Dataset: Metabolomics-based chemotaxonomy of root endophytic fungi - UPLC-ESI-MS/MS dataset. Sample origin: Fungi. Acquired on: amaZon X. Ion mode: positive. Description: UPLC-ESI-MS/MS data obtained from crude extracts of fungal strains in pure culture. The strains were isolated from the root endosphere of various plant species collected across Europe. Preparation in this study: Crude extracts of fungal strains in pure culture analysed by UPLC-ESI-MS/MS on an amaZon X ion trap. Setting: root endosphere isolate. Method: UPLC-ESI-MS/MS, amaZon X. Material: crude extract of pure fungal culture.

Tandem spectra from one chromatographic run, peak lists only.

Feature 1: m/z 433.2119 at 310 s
167.0012 (20), 195.1341 (456), 196.1520 (57), 223.0717 (999), 224.1127 (151), 251.0574 (500), 252.0235 (70), 303.0521 (23), 371.0365 (21), 380.4283 (20), 386.0820 (28), 395.0693 (21), 397.0815 (157), 398.1348 (36), 413.1228 (32), 414.1127 (52), 415.1526 (406), 416.1176 (66)

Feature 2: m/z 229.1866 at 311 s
100.0495 (164), 129.0439 (115), 155.1269 (257), 157.0843 (212), 170.1780 (135), 171.0218 (206), 181.1382 (217), 186.8550 (241), 199.0474 (307), 209.1769 (999), 209.9835 (159), 211.8028 (230), 221.8655 (132)

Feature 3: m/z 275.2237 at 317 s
165.0816 (33), 228.9784 (23), 242.9976 (999), 244.0039 (143), 257.0374 (248), 258.0219 (21)

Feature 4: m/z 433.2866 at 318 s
195.1594 (170), 223.0785 (678), 251.0056 (310), 269.9168 (133), 320.1408 (136), 350.0222 (170), 350.9604 (127), 361.2061 (187), 371.9169 (137), 386.1065 (176), 386.9706 (145), 388.1333 (192), 395.9836 (133), 397.1261 (170), 403.9813 (158), 414.1448 (378), 415.1632 (999), 415.9373 (233), 416.1570 (360), 417.2448 (257), 424.7212 (208), 425.2255 (190)

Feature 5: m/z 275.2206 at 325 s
217.0912 (26), 242.0668 (25), 243.0145 (999), 243.9993 (105), 247.0327 (101), 255.1074 (31), 256.0016 (39), 256.2325 (27), 257.0044 (212), 258.0328 (37)

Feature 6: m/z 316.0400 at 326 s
256.0723 (24), 284.0327 (999), 285.0335 (125), 298.0576 (390), 299.0792 (48)

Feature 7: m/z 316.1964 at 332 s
176.9832 (22), 256.0851 (54), 271.0226 (28), 280.0724 (37), 284.0424 (999), 285.0091 (142), 296.0792 (27), 297.0564 (70), 298.0576 (480), 299.0364 (73)

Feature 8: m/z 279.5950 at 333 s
229.0438 (51), 247.0756 (736), 248.0601 (113), 261.0605 (999), 262.0499 (145)

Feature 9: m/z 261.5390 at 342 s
117.0218 (78), 136.0860 (73), 137.0869 (130), 147.1468 (75), 173.0771 (81), 177.1506 (78), 188.1781 (72), 191.0552 (136), 200.1347 (507), 201.0712 (131), 203.0339 (506), 205.0124 (497), 214.9632 (92), 216.9802 (112), 219.0853 (999), 220.0349 (185), 233.0623 (354), 233.9710 (189), 242.0104 (225), 243.0244 (841), 244.0846 (208), 251.2724 (73)

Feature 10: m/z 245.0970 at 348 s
120.0884 (870), 137.0555 (99), 153.0845 (92), 163.0101 (202), 172.1022 (161), 187.0548 (97), 197.1982 (89), 198.9370 (95), 200.0315 (214), 201.0129 (228), 202.9907 (100), 203.8967 (104), 214.0842 (98), 214.9631 (163), 215.1547 (96), 217.0358 (999), 220.8033 (129), 225.0493 (272), 226.0108 (145), 227.1112 (322), 228.1176 (147), 228.9123 (157)

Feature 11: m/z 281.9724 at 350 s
111.0757 (156), 121.0563 (168), 137.0880 (182), 149.0992 (247), 150.1775 (155), 163.1540 (258), 177.0640 (298), 179.0409 (170), 180.0527 (262), 191.0430 (161), 205.0703 (192), 231.0343 (190), 240.1150 (161), 245.2177 (311), 247.1804 (999), 249.0802 (736), 250.0931 (161), 262.1665 (345), 263.1009 (921), 264.0913 (217), 264.9019 (164), 265.2534 (900)

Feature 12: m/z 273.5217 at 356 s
217.0231 (44), 227.0576 (44), 231.0053 (356), 232.0146 (36), 245.0177 (999), 246.0486 (146), 255.0400 (45)

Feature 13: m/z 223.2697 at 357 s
114.8966 (46), 117.0214 (29), 144.9592 (38), 147.0238 (54), 147.9901 (21), 151.1147 (46), 160.8962 (35), 165.1781 (42), 176.9754 (74), 178.0623 (31), 178.9935 (135), 181.0570 (999), 182.0837 (36), 185.0528 (28), 189.0224 (42), 190.8657 (27), 191.1093 (51), 203.0453 (122), 204.0212 (20), 204.9558 (70), 206.1464 (40)

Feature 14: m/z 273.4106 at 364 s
187.1602 (37), 189.0929 (49), 203.0160 (53), 212.1393 (37), 213.0121 (70), 214.0219 (46), 216.0550 (38), 217.0289 (94), 225.2718 (37), 226.9915 (66), 227.9018 (183), 229.0803 (55), 230.2052 (47), 230.9931 (574), 232.0157 (36), 237.0836 (57), 243.0173 (88), 244.1357 (70), 245.0262 (999), 245.9908 (148), 254.0701 (39), 255.0074 (112)

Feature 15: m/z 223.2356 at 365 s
109.0658 (146), 119.0522 (276), 145.0524 (88), 147.0217 (70), 148.8443 (124), 149.0114 (116), 153.0531 (94), 159.0323 (84), 164.0844 (73), 166.0406 (178), 178.1151 (106), 181.0224 (999), 184.0218 (184), 194.0529 (79), 197.9064 (86), 199.0547 (89), 201.8427 (180), 202.9177 (90), 203.1187 (148), 204.9709 (700), 205.1945 (89), 213.0218 (223)

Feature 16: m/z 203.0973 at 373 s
108.9898 (179), 111.0520 (402), 142.0748 (625), 146.0845 (594), 156.9635 (999), 158.8725 (427), 160.8965 (261), 161.0870 (549), 169.8029 (379), 173.0532 (201), 174.1807 (357), 178.9588 (248), 183.0404 (668), 186.9906 (329), 192.2095 (289), 200.8348 (241)

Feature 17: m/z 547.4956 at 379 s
232.9157 (47), 235.0074 (34), 292.9690 (81), 294.9749 (39), 359.9971 (257), 361.0045 (29), 361.9971 (98), 420.0132 (999), 421.0151 (166), 422.0194 (382), 460.0154 (91), 462.0156 (53), 511.0761 (24), 528.1340 (23)

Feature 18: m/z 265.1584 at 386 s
134.9643 (20), 139.0172 (122), 175.0576 (53), 177.0960 (80), 191.0312 (21), 203.0735 (999), 204.0644 (67), 219.0025 (29), 247.0465 (870), 248.0664 (95)

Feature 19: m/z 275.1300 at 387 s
157.0220 (22), 188.0869 (34), 193.0841 (25), 217.2347 (24), 227.9310 (42), 241.9629 (22), 242.9999 (999), 243.9859 (104), 245.0300 (45), 255.1298 (25), 256.0174 (22), 257.0508 (210), 258.0442 (41)

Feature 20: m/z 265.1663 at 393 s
135.0314 (61), 137.0049 (85), 138.9722 (186), 149.1348 (52), 161.1752 (50), 171.1045 (60), 178.0679 (49), 191.1856 (187), 203.0356 (749), 203.1969 (108), 204.1107 (57), 205.0684 (133), 216.9774 (99), 218.8849 (52), 219.1244 (87), 223.1155 (66), 235.1118 (104), 237.0475 (71), 245.1024 (283), 246.0911 (56), 247.0376 (999), 247.9598 (52)

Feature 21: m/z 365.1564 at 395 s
195.0193 (21), 261.0552 (33), 265.9855 (26), 292.9922 (33), 293.9780 (22), 304.9516 (43), 319.0151 (308), 320.0470 (63), 327.1726 (27), 328.9465 (49), 333.0070 (60), 336.0602 (24), 345.1474 (104), 346.0168 (83), 346.1829 (27), 346.9832 (999), 347.9922 (179)

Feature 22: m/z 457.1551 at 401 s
247.1416 (84), 281.0796 (214), 297.0384 (79), 299.1446 (95), 309.2002 (78), 351.1125 (140), 369.1487 (77), 381.1970 (91), 387.1357 (135), 395.2553 (90), 403.2849 (134), 412.1800 (79), 419.2594 (307), 420.2402 (108), 421.2397 (780), 422.1462 (161), 437.1845 (698), 437.3271 (92), 437.9946 (94), 438.2619 (328), 439.2035 (999), 440.1881 (334)

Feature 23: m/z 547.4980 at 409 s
232.9688 (34), 243.1182 (30), 274.9796 (152), 275.1434 (26), 292.9306 (58), 300.0317 (47), 301.9446 (43), 342.0460 (23), 360.0045 (339), 361.0021 (36), 361.9971 (195), 420.0041 (999), 421.0390 (223), 422.0336 (385), 460.0195 (44), 476.2315 (23), 501.9630 (29), 509.8810 (27), 510.2431 (22), 513.1931 (40), 528.9824 (84), 530.1046 (50)

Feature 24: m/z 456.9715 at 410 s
253.1147 (97), 263.1438 (131), 279.1395 (96), 281.1088 (144), 283.0725 (132), 297.1526 (98), 301.1302 (90), 309.2191 (90), 323.1482 (106), 325.1382 (87), 329.1117 (86), 369.1901 (113), 379.2292 (85), 403.1694 (204), 419.2289 (230), 420.2197 (127), 421.2428 (590), 422.1729 (83), 437.1946 (898), 438.1904 (354), 439.1936 (999), 440.3136 (267)

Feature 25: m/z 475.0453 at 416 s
237.1028 (146), 265.1423 (658), 266.0808 (103), 281.1332 (79), 293.1102 (61), 309.1061 (49), 313.1953 (68), 341.1981 (76), 369.1814 (54), 385.1710 (154), 393.2924 (53), 416.1079 (53), 419.2041 (89), 421.1959 (51), 437.2330 (314), 438.2117 (133), 439.2086 (201), 455.2246 (999), 456.2446 (353), 457.2004 (620), 458.2448 (173), 459.2102 (134)

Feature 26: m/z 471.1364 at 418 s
187.0135 (74), 279.1122 (154), 293.0699 (76), 295.2022 (79), 297.1064 (89), 309.1915 (105), 319.1269 (75), 325.1470 (178), 329.1273 (119), 357.0878 (79), 407.2238 (112), 417.1834 (137), 423.1491 (79), 425.1371 (97), 433.1979 (168), 435.2287 (403), 436.1761 (164), 440.2912 (106), 451.1458 (628), 452.2386 (310), 453.2073 (999), 454.1693 (307)

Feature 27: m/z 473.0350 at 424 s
187.0818 (45), 271.1961 (51), 281.0996 (77), 297.0625 (63), 299.1032 (76), 307.0876 (42), 315.0784 (57), 341.1877 (42), 367.1727 (63), 379.1455 (43), 385.1942 (81), 403.0876 (43), 417.1467 (77), 419.2074 (82), 435.2257 (195), 437.2320 (310), 438.1855 (103), 440.2691 (100), 453.2392 (556), 454.1938 (238), 455.2167 (999), 456.2337 (280)

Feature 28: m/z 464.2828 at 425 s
185.0730 (999), 219.0316 (70), 308.0473 (88), 337.0952 (73), 349.0630 (78), 391.1574 (82), 393.1382 (69), 401.0892 (73), 403.0267 (74), 403.9563 (107), 405.0885 (323), 406.0094 (83), 421.1245 (88), 427.2176 (114), 427.8704 (71), 430.2475 (82), 433.2474 (87), 444.2638 (123), 445.2125 (537), 446.2596 (239), 447.1866 (232), 448.1976 (124)

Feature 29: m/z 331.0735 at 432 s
266.2232 (21), 268.2623 (37), 269.0035 (24), 283.1303 (47), 284.1703 (46), 293.1578 (41), 294.0421 (21), 301.3757 (20), 310.7409 (26), 311.1664 (76), 312.2067 (999), 313.1493 (286), 314.1702 (189)

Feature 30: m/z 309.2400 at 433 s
121.1111 (62), 135.1654 (65), 137.0493 (114), 147.0724 (118), 157.0870 (47), 159.0969 (57), 173.1410 (59), 175.1157 (57), 177.0755 (69), 181.0810 (86), 191.0832 (47), 209.1035 (46), 213.1309 (72), 227.1644 (94), 237.1245 (237), 255.1058 (309), 256.1016 (44), 273.1392 (999), 274.1417 (166), 289.1993 (52), 291.1288 (848), 292.1342 (75)

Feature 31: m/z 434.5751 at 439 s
336.3359 (38), 338.2739 (89), 339.2721 (34), 356.2893 (53), 362.2765 (61), 380.2939 (663), 381.2806 (193), 398.2703 (999), 399.2377 (276), 416.2599 (236), 416.7269 (20), 417.2286 (48)

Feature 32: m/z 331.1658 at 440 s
220.1673 (20), 241.0984 (23), 248.2533 (29), 250.2101 (35), 265.2272 (90), 266.2110 (167), 267.2405 (53), 268.2377 (52), 283.2201 (76), 284.2455 (300), 294.1606 (46), 295.3096 (24), 296.2010 (44), 311.2305 (38), 312.1924 (829), 313.1708 (88), 314.2081 (999)

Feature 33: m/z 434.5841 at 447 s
318.2305 (28), 335.1948 (26), 336.3209 (41), 338.2882 (96), 339.2805 (30), 356.2411 (60), 362.2453 (60), 368.2604 (29), 380.2468 (627), 381.2323 (205), 382.1478 (25), 397.2432 (84), 398.2468 (999), 398.6868 (29), 399.2530 (270), 399.9207 (20), 416.2524 (219), 417.2907 (67), 418.2738 (21)

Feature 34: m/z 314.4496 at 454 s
111.1365 (23), 121.1609 (36), 123.1402 (28), 137.0913 (35), 163.0535 (20), 165.1157 (20), 180.0220 (28), 186.0532 (20), 233.1536 (121), 250.2424 (632), 251.0477 (37), 251.2369 (33), 268.2444 (999), 268.8364 (29), 269.2030 (148), 278.2073 (46), 296.2220 (918), 297.1798 (187)

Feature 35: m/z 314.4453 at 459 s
121.1019 (22), 135.0779 (42), 233.2949 (59), 250.2199 (631), 251.2390 (80), 266.2834 (28), 268.2390 (999), 269.2560 (32), 270.2712 (51), 278.2342 (36), 296.2281 (896), 297.1959 (25)

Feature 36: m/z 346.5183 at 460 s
282.3048 (53), 310.2609 (131), 311.2173 (29), 328.2342 (999), 329.2383 (202)

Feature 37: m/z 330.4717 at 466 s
241.1256 (86), 266.2280 (504), 267.2494 (104), 268.2701 (34), 284.2214 (999), 285.2064 (133), 312.2366 (293), 313.2241 (50)

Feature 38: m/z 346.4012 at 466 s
282.2768 (63), 299.1666 (23), 310.2532 (137), 311.3011 (28), 326.2316 (22), 327.3048 (21), 328.2326 (999), 329.2679 (192)

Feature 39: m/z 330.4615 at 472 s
241.2075 (45), 266.2400 (473), 267.2859 (92), 284.2265 (999), 285.2182 (137), 312.2076 (309), 313.2516 (57), 314.2547 (34)

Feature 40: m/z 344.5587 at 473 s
241.1902 (65), 245.1666 (33), 280.2578 (361), 281.2444 (122), 282.2349 (70), 291.1532 (46), 298.2459 (408), 299.2812 (68), 308.2644 (44), 309.1406 (47), 326.2332 (999), 327.2335 (165), 328.2134 (24)

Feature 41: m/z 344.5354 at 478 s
240.2125 (599), 241.2063 (221), 280.2540 (401), 281.2501 (133), 282.3114 (91), 291.1936 (60), 298.2437 (552), 299.1956 (101), 308.0983 (40), 309.1919 (59), 326.2143 (999), 327.2332 (206), 328.2667 (103)

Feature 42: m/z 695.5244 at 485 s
366.2307 (86), 384.3454 (101), 385.4365 (65), 412.1708 (211), 413.1484 (43), 465.1911 (102), 509.1574 (999), 510.1985 (261), 511.2685 (53), 533.2438 (39), 647.4284 (69), 647.9725 (56), 651.2056 (213), 652.2145 (133), 657.3675 (82), 658.4161 (75), 675.3796 (359), 676.0504 (77), 676.3867 (155), 677.0123 (50), 677.3481 (195), 678.3537 (75)

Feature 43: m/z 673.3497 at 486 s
256.1331 (61), 284.1198 (54), 302.1237 (538), 303.1626 (84), 373.1985 (50), 520.1772 (999), 521.1561 (186), 533.2694 (52), 571.2377 (51), 577.2384 (80), 612.1707 (65), 627.2009 (51), 635.1531 (70), 635.9897 (39), 637.2308 (45), 639.1265 (46), 653.3184 (130), 654.2858 (138), 655.1807 (137), 655.3467 (68), 655.9792 (51), 656.3317 (60)

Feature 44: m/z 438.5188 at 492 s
184.0233 (75), 263.0766 (37), 267.1250 (35), 279.1126 (40), 281.0876 (51), 283.1277 (77), 293.1737 (36), 295.1153 (39), 297.0956 (62), 298.1377 (55), 305.0918 (49), 307.2164 (32), 373.2088 (45), 383.2568 (39), 391.2133 (65), 393.2183 (51), 401.2054 (71), 403.2314 (86), 419.2347 (373), 420.2625 (999), 421.2550 (531), 422.2926 (159)

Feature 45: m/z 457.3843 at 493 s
173.1338 (37), 202.0176 (41), 265.0954 (51), 275.1273 (37), 283.1747 (37), 311.1738 (40), 325.1633 (54), 353.2245 (35), 355.2730 (35), 395.2060 (45), 403.2139 (62), 412.2533 (41), 420.2634 (46), 421.1873 (159), 422.2702 (83), 423.2254 (59), 437.2479 (165), 438.2216 (262), 438.3729 (68), 439.2572 (501), 440.3164 (999), 441.2758 (396)

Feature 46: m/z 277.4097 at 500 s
121.0950 (230), 123.1062 (171), 133.1043 (130), 147.0638 (216), 149.1185 (184), 161.1169 (184), 163.0980 (178), 171.0998 (161), 175.0492 (197), 177.1322 (138), 179.0880 (196), 189.0784 (173), 199.1104 (165), 203.0882 (153), 207.0878 (411), 217.1656 (533), 221.0571 (186), 231.1116 (222), 241.1417 (757), 242.1293 (174), 259.1254 (999), 260.1376 (212)

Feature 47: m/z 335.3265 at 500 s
255.9555 (20), 315.1094 (43), 316.1581 (24), 317.1798 (999), 318.1689 (188)

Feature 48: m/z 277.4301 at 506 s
121.1035 (179), 135.1301 (180), 147.1360 (222), 149.0442 (190), 157.0546 (105), 159.0818 (138), 161.0970 (105), 163.1365 (285), 171.0912 (332), 175.1276 (274), 177.0778 (131), 185.0884 (214), 189.1200 (229), 193.0921 (216), 195.1681 (124), 207.1113 (527), 217.2067 (401), 221.1422 (230), 231.1776 (267), 235.1336 (131), 241.1008 (752), 259.1292 (999)

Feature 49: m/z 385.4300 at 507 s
159.0560 (88), 163.1036 (72), 201.1268 (141), 203.1103 (121), 213.1077 (167), 215.0673 (246), 231.1440 (127), 251.1758 (70), 255.2377 (121), 259.1318 (69), 267.1826 (85), 307.1368 (85), 309.1216 (97), 321.2013 (264), 337.1153 (72), 338.2707 (68), 339.2856 (172), 349.2444 (442), 350.1531 (146), 366.3090 (128), 367.2062 (999), 368.2104 (191)

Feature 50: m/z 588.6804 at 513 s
228.0518 (107), 254.0042 (50), 256.0872 (37), 268.0560 (46), 286.1069 (139), 287.0833 (26), 314.0555 (68), 332.0620 (959), 333.0678 (245), 334.0114 (31), 526.3276 (22), 527.2908 (34), 556.1718 (21), 558.2114 (23), 570.3007 (999), 571.3193 (259), 572.4109 (57)

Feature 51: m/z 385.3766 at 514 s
215.1069 (47), 231.0862 (28), 235.0489 (37), 239.0958 (22), 275.1503 (24), 291.1065 (24), 321.1891 (64), 322.1509 (36), 326.1418 (28), 337.2968 (58), 338.2722 (999), 339.0217 (30), 339.3071 (262), 340.1938 (59), 349.1998 (78), 353.2194 (25), 366.1591 (64), 367.1935 (270), 368.2267 (76)

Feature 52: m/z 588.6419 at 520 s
228.0247 (96), 254.1123 (25), 268.1223 (39), 286.0711 (156), 287.0571 (25), 288.0312 (23), 314.0526 (50), 332.0618 (999), 333.0721 (236), 334.1004 (36), 526.3558 (28), 556.3122 (28), 569.2632 (39), 570.3079 (714), 571.2982 (285), 572.2727 (72)

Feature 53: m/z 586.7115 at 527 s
228.0208 (77), 254.0716 (32), 268.0183 (57), 286.0391 (169), 287.0939 (24), 314.0023 (63), 332.0474 (999), 333.0167 (150), 524.3092 (51), 525.3888 (24), 554.1764 (21), 567.2229 (25)

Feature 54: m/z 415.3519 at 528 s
115.1171 (23), 117.0308 (58), 119.0860 (999), 120.1012 (86), 127.0835 (69), 133.0576 (140), 247.1080 (49), 250.9745 (27), 259.0559 (58), 277.0391 (122), 278.1101 (23), 279.0479 (97), 295.0341 (352), 296.0164 (21), 396.2636 (29), 397.1134 (138), 398.2221 (31)

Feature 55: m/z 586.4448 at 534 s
228.0229 (149), 253.9986 (44), 268.0820 (39), 282.0019 (74), 283.0561 (37), 286.1016 (144), 287.0331 (36), 288.0582 (35), 314.0804 (100), 327.9967 (159), 329.0452 (266), 330.0665 (44), 332.0674 (999), 333.0552 (101), 523.1779 (28), 524.2010 (33), 549.2935 (26), 551.2847 (29), 567.2439 (570), 568.1927 (189), 569.1802 (41), 570.3161 (139)

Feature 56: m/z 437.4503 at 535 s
158.8657 (84), 251.0846 (81), 255.0650 (65), 263.1010 (79), 265.1524 (74), 275.0999 (116), 280.1155 (77), 283.1454 (200), 303.0703 (999), 304.0212 (71), 349.2299 (92), 374.1374 (71), 377.1322 (125), 391.3292 (61), 393.1718 (138), 403.1829 (69), 407.0871 (60), 407.9908 (67), 418.2581 (61), 419.2631 (335), 420.3254 (708), 421.2423 (245)

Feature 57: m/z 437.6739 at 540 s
239.1449 (81), 245.0644 (84), 253.1257 (90), 279.1084 (98), 281.0761 (71), 283.1430 (301), 284.1138 (105), 285.1429 (209), 303.0802 (563), 309.1086 (81), 317.2013 (89), 374.1817 (73), 379.2254 (170), 392.2430 (285), 393.2337 (143), 400.1950 (76), 403.2083 (226), 410.2690 (192), 418.3162 (160), 419.2607 (575), 420.2833 (999), 421.2574 (993)

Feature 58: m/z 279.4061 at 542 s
107.1135 (307), 121.1209 (314), 127.0384 (268), 135.0544 (779), 147.0165 (236), 149.0680 (351), 151.1163 (236), 161.0901 (284), 163.0359 (421), 165.1510 (321), 167.0597 (356), 178.1984 (231), 179.0318 (310), 201.2579 (338), 219.2106 (311), 231.2605 (236), 233.1204 (253), 243.1219 (642), 259.1860 (552), 260.0988 (270), 261.1534 (999), 262.1413 (210)

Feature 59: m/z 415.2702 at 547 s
115.0821 (35), 117.0374 (33), 119.0986 (999), 120.0744 (73), 126.9749 (43), 133.0489 (155), 151.0099 (41), 247.0389 (64), 259.0481 (56), 277.0607 (141), 279.0574 (75), 295.0355 (265), 316.0532 (21), 338.3297 (20), 390.6875 (24), 394.1788 (22), 396.3491 (62), 397.1307 (131), 398.1281 (69)

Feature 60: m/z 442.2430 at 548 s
189.0924 (59), 255.1092 (59), 281.1020 (72), 283.0741 (64), 317.0923 (84), 330.2162 (266), 353.1901 (73), 363.2621 (83), 382.1994 (61), 383.2174 (58), 387.3048 (156), 388.3235 (61), 394.3574 (94), 395.2183 (59), 404.2822 (88), 405.2744 (309), 406.1956 (116), 407.3380 (67), 422.2165 (394), 423.2430 (999), 424.2830 (738), 425.2573 (503)

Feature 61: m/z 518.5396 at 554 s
184.0586 (999), 185.0493 (95), 500.2420 (801), 501.2466 (195), 502.2256 (66)

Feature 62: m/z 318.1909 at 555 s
109.1368 (39), 120.0789 (33), 121.1625 (23), 238.2094 (23), 249.0216 (23), 252.2629 (36), 264.2922 (53), 265.1998 (72), 266.2883 (25), 270.2554 (71), 282.2286 (810), 283.2597 (140), 298.9579 (35), 300.2473 (999), 301.2702 (216)

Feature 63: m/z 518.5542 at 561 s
184.0310 (588), 234.0523 (51), 349.1309 (32), 350.2712 (28), 369.1513 (21), 376.1438 (24), 378.1008 (33), 384.1374 (21), 385.1018 (40), 457.1831 (33), 471.1191 (22), 473.2027 (31), 476.3186 (48), 481.1012 (60), 483.1924 (70), 487.3416 (38), 488.3281 (32), 499.2984 (84), 500.2998 (999), 501.2381 (399), 502.2794 (119), 503.2079 (46)
